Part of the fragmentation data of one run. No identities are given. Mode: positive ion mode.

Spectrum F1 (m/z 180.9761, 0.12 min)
180.978 (271), 180.972 (315), 140.005 (409), 140.000 (999), 139.996 (271), 98.979 (364), 98.975 (315), 98.972 (315)

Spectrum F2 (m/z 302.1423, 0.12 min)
302.140 (999), 285.296 (54), 285.270 (109), 285.248 (109), 285.224 (168), 172.943 (109), 163.073 (109), 147.109 (54), 105.054 (54)

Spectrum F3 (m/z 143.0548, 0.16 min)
143.054 (608), 125.031 (392), 102.092 (392), 101.112 (999), 101.106 (803), 101.035 (392), 101.008 (392), 84.082 (803)

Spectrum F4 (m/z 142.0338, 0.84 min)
142.034 (999), 127.089 (160), 124.040 (51), 124.024 (211), 124.021 (211), 83.076 (103), 83.008 (51), 82.996 (103), 56.992 (51)

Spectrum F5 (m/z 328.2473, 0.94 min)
328.250 (999), 311.268 (255), 311.253 (147), 251.999 (147), 174.988 (196), 98.984 (147)

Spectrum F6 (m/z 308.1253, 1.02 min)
308.128 (831), 308.123 (999), 291.211 (109), 210.153 (54), 201.195 (54), 187.932 (54), 79.054 (54)

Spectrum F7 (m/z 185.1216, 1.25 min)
185.122 (999), 144.059 (162), 144.034 (162), 126.090 (162), 125.026 (162), 84.086 (333), 84.080 (252), 81.040 (81)

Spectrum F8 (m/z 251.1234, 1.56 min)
174.994 (999), 149.021 (384), 120.059 (384), 117.089 (384), 98.985 (768), 59.051 (576)

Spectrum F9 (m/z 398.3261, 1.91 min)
398.331 (999), 398.326 (793), 381.335 (51), 340.261 (103), 297.190 (103), 58.889 (51)

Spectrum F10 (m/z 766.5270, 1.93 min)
766.531 (999), 766.523 (651), 749.520 (74), 704.838 (37), 704.763 (37), 684.857 (37), 673.491 (37), 662.830 (37), 662.768 (37), 662.666 (37), 661.463 (37), 642.133 (37), 616.884 (37), 353.217 (37), 133.079 (37)

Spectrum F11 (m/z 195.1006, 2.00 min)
195.101 (999), 163.072 (392), 153.077 (607), 133.088 (392), 89.060 (999), 63.046 (196)

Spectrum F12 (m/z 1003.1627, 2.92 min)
1003.169 (409), 1003.160 (999), 993.642 (114), 992.640 (114), 991.648 (114), 496.345 (114)

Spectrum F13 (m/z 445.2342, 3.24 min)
445.236 (630), 445.230 (999), 429.089 (159), 392.358 (159), 341.022 (102), 59.063 (261)

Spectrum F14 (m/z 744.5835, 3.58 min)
744.588 (785), 744.581 (999), 640.780 (23), 89.062 (23)

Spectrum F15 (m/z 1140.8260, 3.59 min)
1140.839 (500), 1140.825 (999), 1140.810 (842), 1063.820 (48), 1019.883 (48), 1019.332 (48), 1017.357 (48), 1016.645 (48), 425.275 (48), 160.191 (48)

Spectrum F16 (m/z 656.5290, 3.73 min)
656.538 (613), 656.531 (539), 656.524 (999), 133.081 (37)

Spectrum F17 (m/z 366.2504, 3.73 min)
88.118 (349), 88.114 (703), 88.112 (999), 88.109 (699), 59.072 (49)

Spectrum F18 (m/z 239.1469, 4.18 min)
239.150 (999), 239.143 (681), 222.126 (28), 221.222 (28), 221.155 (28), 221.083 (28), 220.980 (28), 212.204 (28), 211.137 (28), 197.139 (55), 197.100 (55), 180.983 (55), 133.086 (141), 133.083 (141), 89.059 (55), 84.081 (55)

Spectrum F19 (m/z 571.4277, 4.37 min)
571.434 (679), 571.424 (999), 563.407 (46), 562.914 (72), 527.231 (95), 527.208 (72), 377.827 (46)

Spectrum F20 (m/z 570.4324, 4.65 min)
570.431 (999), 570.425 (599), 553.428 (129), 485.878 (64), 485.193 (64), 482.902 (64), 477.351 (64), 172.116 (64), 108.089 (64)

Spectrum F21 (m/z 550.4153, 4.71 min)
550.414 (999), 548.702 (54), 541.902 (108), 533.472 (108), 488.904 (108)

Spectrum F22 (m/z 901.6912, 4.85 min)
901.689 (999), 901.681 (712), 810.562 (46), 809.034 (46), 808.897 (46), 798.184 (46), 798.000 (46), 796.811 (46), 796.066 (46), 795.902 (46), 795.822 (46), 777.775 (46), 737.339 (46), 735.812 (46), 733.913 (46), 708.477 (46), 350.763 (46), 59.058 (46)

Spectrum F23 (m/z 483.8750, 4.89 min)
483.881 (999), 483.872 (633), 475.865 (103), 475.378 (263), 475.366 (474), 475.357 (314), 340.709 (103), 57.077 (51)

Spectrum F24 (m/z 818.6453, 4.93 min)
818.653 (999), 818.644 (999), 756.939 (64), 756.853 (64), 736.343 (64), 735.124 (64), 733.956 (64), 730.909 (64), 714.784 (64), 712.956 (64), 712.858 (64), 670.806 (64), 650.917 (64), 334.288 (64)

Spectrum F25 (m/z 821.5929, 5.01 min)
821.602 (441), 821.590 (999), 821.582 (468), 772.630 (53), 770.213 (27), 768.402 (27), 761.310 (27), 760.196 (27), 759.935 (27), 759.830 (27), 330.190 (27)

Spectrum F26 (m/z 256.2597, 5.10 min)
239.169 (191), 239.160 (191), 239.156 (430), 239.149 (999), 239.142 (430), 214.152 (145), 196.919 (93), 177.113 (93), 133.084 (191)

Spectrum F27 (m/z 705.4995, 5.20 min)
705.509 (956), 705.498 (999), 60.073 (43)

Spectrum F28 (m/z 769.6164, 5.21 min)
770.039 (79), 769.655 (143), 769.627 (619), 769.608 (999), 769.596 (602), 769.588 (452), 769.580 (389), 769.568 (266), 769.557 (103), 769.545 (143), 769.529 (79), 769.518 (123), 769.502 (59), 769.423 (59)

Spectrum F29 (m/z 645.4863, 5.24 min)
645.495 (999), 645.485 (479), 645.477 (576), 585.230 (46), 255.163 (46)

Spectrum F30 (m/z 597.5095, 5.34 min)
597.516 (617), 597.506 (999), 595.656 (41), 580.482 (83), 580.475 (41)

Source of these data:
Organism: Homo sapiens
Study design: Plasma lipidomics of women with cervical intraepithelial neoplasia grades 1 and 2/3, cervical cancer, and healthy controls. The study asks how plasma lipids change along progression from normal to precancer to cancer.
Preparation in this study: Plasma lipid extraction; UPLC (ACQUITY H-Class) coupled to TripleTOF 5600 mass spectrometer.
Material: plasma
Clinical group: healthy control
Data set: Comparable plasma lipid changes in patients with high-grade cervical intraepithelial neoplasia and patients with cervical cancer
